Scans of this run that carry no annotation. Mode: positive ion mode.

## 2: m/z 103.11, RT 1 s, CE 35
102.58 999
103.59 193

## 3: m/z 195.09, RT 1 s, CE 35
122.90 999

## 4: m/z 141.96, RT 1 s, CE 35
131.94 999

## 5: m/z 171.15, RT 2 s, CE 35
142.88 999

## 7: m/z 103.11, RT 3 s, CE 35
102.53 999
103.48 261

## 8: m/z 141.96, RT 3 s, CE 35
141.49 999

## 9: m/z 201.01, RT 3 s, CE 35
198.15 999

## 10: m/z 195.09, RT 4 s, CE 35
194.69 999

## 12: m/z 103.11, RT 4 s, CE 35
102.51 999
103.51 274

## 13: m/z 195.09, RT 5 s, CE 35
194.63 999

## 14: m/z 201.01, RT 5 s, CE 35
182.91 999

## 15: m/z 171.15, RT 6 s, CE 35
170.62 999

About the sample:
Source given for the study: Solanum lycopersicum
Mass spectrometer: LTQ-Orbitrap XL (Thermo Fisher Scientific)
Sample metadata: organism: Solanum lycopersicum; tissue: fruit; dev stage: stage 3 fruit; ecotype: Micro-Tom; cultivar: Micro-Tom
Data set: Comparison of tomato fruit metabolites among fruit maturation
